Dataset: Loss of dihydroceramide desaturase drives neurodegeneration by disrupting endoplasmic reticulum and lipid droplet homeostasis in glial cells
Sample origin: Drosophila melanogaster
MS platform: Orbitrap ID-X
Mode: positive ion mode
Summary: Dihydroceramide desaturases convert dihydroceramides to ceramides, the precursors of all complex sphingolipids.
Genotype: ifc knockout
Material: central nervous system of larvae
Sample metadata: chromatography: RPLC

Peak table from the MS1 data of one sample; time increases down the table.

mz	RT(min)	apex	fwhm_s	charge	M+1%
1452.073	17.82	1.2e5	5	1	86
805.500	17.82	6.4e4	7	1	54
1492.166	17.82	5.9e4	5	1	88
918.476	17.82	5.4e4	10	-	-
777.648	17.82	4.0e4	6	-	-
1430.090	17.82	2.2e5	5	1	80
902.504	17.82	1.3e5	8	1	43
816.510	17.82	8.7e4	8	-	-
1474.055	17.82	5.4e4	5	1	84
846.669	17.82	5.4e4	4	1	70
811.496	17.82	4.5e4	7	-	-
812.604	17.82	4.4e4	7	-	-
1430.592	17.82	4.0e4	3	1	61
880.522	17.83	8.0e4	7	1	40
832.653	17.83	7.6e4	3	1	50
743.517	17.83	5.1e4	7	-	-
749.616	17.83	4.1e4	6	1	49
946.468	17.84	6.6e4	10	-	-
811.518	17.84	6.1e4	9	-	-
731.577	17.84	4.0e4	5	-	-
793.670	17.84	5.4e4	5	-	-
810.493	17.85	1.1e5	7	-	-
704.588	17.85	6.4e4	7	1	65
578.514	17.86	8.7e4	4	1	39
924.486	17.86	8.3e4	9	1	46
764.496	17.86	6.8e4	8	-	-
817.513	17.86	4.6e4	6	1	31
806.481	17.86	4.6e4	9	1	44
550.483	17.86	4.5e4	4	1	42
833.500	17.86	1.8e5	9	1	43
840.572	17.89	8.0e4	6	1	46
750.541	17.90	5.6e4	5	1	52
802.285	17.94	4.1e4	6	1	74
720.554	17.95	2.3e5	6	1	43
774.253	17.95	2.2e5	5	1	65
801.264	17.95	1.1e5	4	1	60
742.536	17.95	5.4e4	6	1	41
242.917	17.96	7.0e4	9	-	-
944.492	18.01	4.5e4	4	1	45
859.516	18.02	1.6e5	4	1	50
928.520	18.02	8.6e4	5	1	43
814.526	18.02	8.1e4	6	1	51
842.525	18.02	6.0e4	5	1	47
950.502	18.02	4.9e4	4	1	47
972.483	18.02	4.7e4	4	1	43
569.570	18.02	4.6e4	18	-	-
543.342	18.02	4.2e4	20	-	-
837.534	18.02	6.2e4	3	1	30
531.351	18.02	4.4e4	14	-	-
604.530	18.03	1.1e5	5	1	61
768.531	18.03	9.8e4	4	1	37
836.508	18.03	8.8e4	5	1	39
1482.122	18.03	8.6e4	3	1	89
576.499	18.03	8.0e4	5	-	-
790.512	18.03	4.9e4	5	1	42
766.553	18.03	4.3e4	6	1	53
572.395	18.03	4.0e4	12	-	-
590.559	18.03	1.0e5	6	1	28
1460.140	18.04	1.8e5	5	1	94
819.685	18.04	5.3e4	5	-	-
568.566	18.05	1.2e5	19	-	-
831.695	18.05	2.8e5	6	1	53
589.555	18.05	2.3e5	6	-	-
502.316	18.05	5.4e4	17	1	47
1498.116	18.06	1.8e5	5	1	105
460.269	18.06	1.1e5	15	-	-
1498.616	18.06	5.4e4	3	1	77
803.663	18.07	4.2e4	4	1	66
790.606	18.07	8.5e4	4	-	-
922.533	18.07	8.1e4	7	-	-
804.623	18.07	6.0e4	5	1	43
774.611	18.07	5.5e4	4	1	55
880.620	18.07	3.9e4	77	1	56
830.521	18.08	1.9e5	6	1	53
784.524	18.08	1.9e5	6	-	-
944.515	18.08	8.8e4	9	-	-
747.604	18.09	9.0e4	5	-	-
819.658	18.09	7.8e4	5	1	47
274.274	18.09	7.6e4	41	-	-
688.608	18.09	7.4e4	5	1	40
847.512	18.09	6.8e4	8	-	-
853.504	18.09	6.6e4	10	-	-
1495.620	18.09	5.4e4	4	-	-
814.633	18.09	5.0e4	5	1	47
785.528	18.10	9.8e4	5	1	26
945.518	18.10	5.3e4	8	-	-
923.536	18.10	3.9e4	7	-	-
738.624	18.10	4.6e4	8	1	39
852.503	18.11	1.1e5	8	-	-
869.494	18.11	4.8e4	10	-	-
576.466	18.11	4.1e4	6	-	-
666.567	18.12	1.3e5	5	1	39
736.645	18.12	4.0e4	5	1	47
858.520	18.12	8.4e4	9	-	-
806.507	18.12	6.7e4	8	1	50
694.598	18.13	6.8e4	6	1	55
988.478	18.13	4.9e4	8	1	51
848.492	18.13	4.3e4	7	1	54
875.510	18.14	1.7e5	8	1	50
853.529	18.14	1.3e5	8	1	41
431.384	18.14	1.0e5	16	-	-
774.591	18.14	5.4e4	7	1	33
966.496	18.15	5.7e4	7	1	45
473.265	18.16	4.1e4	7	-	-
794.567	18.16	5.4e4	7	-	-
960.486	18.16	5.0e4	8	1	62
543.342	18.16	3.9e4	12	-	-
691.487	18.19	6.3e4	7	1	47
589.480	18.20	1.0e5	6	1	41
584.525	18.20	6.8e4	6	1	35
253.239	18.20	4.7e4	22	-	-
666.499	18.22	4.9e4	6	2	97
792.552	18.29	4.0e4	4	-	-
795.588	18.30	4.1e4	6	-	-
720.511	18.31	1.4e5	6	-	-
1383.952	18.31	7.9e4	6	-	-
703.417	18.31	4.0e4	2	-	-
581.406	18.31	3.9e4	3	2	46
694.496	18.31	8.1e4	7	-	-
747.407	18.31	5.2e4	5	-	-
700.473	18.32	4.3e4	8	-	-
1347.881	18.33	2.2e5	4	1	85
607.391	18.33	1.8e5	4	1	29
792.605	18.33	1.4e5	6	1	65
1277.941	18.33	7.9e4	4	1	71
883.381	18.33	4.6e4	4	-	-
722.527	18.34	2.3e5	6	1	54
610.541	18.34	1.9e5	5	1	54
887.654	18.34	1.9e5	11	-	-
1369.936	18.34	1.6e5	5	-	-
718.574	18.34	1.6e5	5	1	35
807.616	18.34	1.5e5	11	1	80
801.569	18.34	1.4e5	4	1	42
765.609	18.34	1.3e5	4	-	-
615.496	18.34	1.2e5	4	1	46
770.413	18.34	1.1e5	5	1	50
780.569	18.34	9.6e4	9	-	-
777.569	18.34	8.0e4	7	-	-
805.600	18.34	5.0e4	5	-	-
794.585	18.34	4.9e4	10	-	-
305.157	18.34	4.0e4	6	-	-
772.584	18.34	2.6e5	6	-	-
773.538	18.34	1.7e5	12	-	-
751.593	18.34	1.3e5	6	-	-
1384.956	18.34	9.3e4	5	1	76
794.566	18.34	7.7e4	6	-	-
915.684	18.34	6.0e4	7	-	-
709.544	18.34	5.2e4	7	-	-
774.591	18.34	5.1e4	5	-	-
203.081	18.34	5.0e4	5	-	-
745.456	18.34	4.1e4	6	-	-
1077.303	18.35	1.1e5	4	-	-
743.396	18.35	4.3e4	5	-	-
773.588	18.36	1.4e5	6	-	-
781.572	18.36	6.7e4	9	-	-
264.899	18.36	4.0e4	3	-	-
1114.334	18.37	1.3e5	6	-	-
888.657	18.37	9.3e4	11	1	35
1078.303	18.37	6.1e4	3	-	-
1115.332	18.39	1.2e5	6	1	73
1113.333	18.39	1.1e5	6	-	-
1104.313	18.39	5.9e4	6	-	-
843.694	18.39	4.2e4	4	-	-
1056.791	18.39	4.2e4	3	1	52
858.097	18.39	3.9e4	3	1	64
844.698	18.39	3.9e4	2	-	-
800.554	18.40	1.5e5	6	1	38
885.531	18.40	6.2e4	6	1	45
566.551	18.46	4.1e4	5	1	41
719.606	18.48	9.6e4	5	1	43
965.296	18.48	1.9e5	4	1	83
938.285	18.48	1.8e5	5	1	86
979.312	18.48	6.0e4	4	1	99
242.917	18.49	7.4e4	39	-	-
220.935	18.50	9.6e4	30	-	-
751.407	18.51	4.4e4	6	1	64
327.895	18.51	4.4e4	35	-	-
774.637	18.53	7.7e4	8	-	-
637.560	18.54	6.3e4	5	-	-
641.512	18.55	5.7e4	6	1	58
775.640	18.55	4.2e4	7	-	-
622.541	18.55	5.0e4	5	1	49
208.181	18.55	4.5e4	21	-	-
636.556	18.56	1.4e5	5	-	-
627.496	18.56	5.6e4	5	-	-
706.575	18.69	6.2e4	7	1	41
768.551	18.72	1.5e5	1	-	-
540.535	18.72	1.3e5	1	1	24
665.461	18.72	1.1e5	8	-	-
756.591	18.72	9.0e4	1	-	-
772.585	18.72	8.0e4	1	-	-
774.539	18.72	7.1e4	9	1	38
551.632	18.72	7.0e4	2	-	-
881.623	18.72	6.8e4	2	-	-
672.411	18.72	6.0e4	2	-	-
637.468	18.72	5.2e4	2	-	-
559.393	18.72	5.0e4	3	-	-
615.455	18.72	4.9e4	2	-	-
681.996	18.72	4.7e4	2	-	-
865.529	18.72	4.6e4	4	-	-
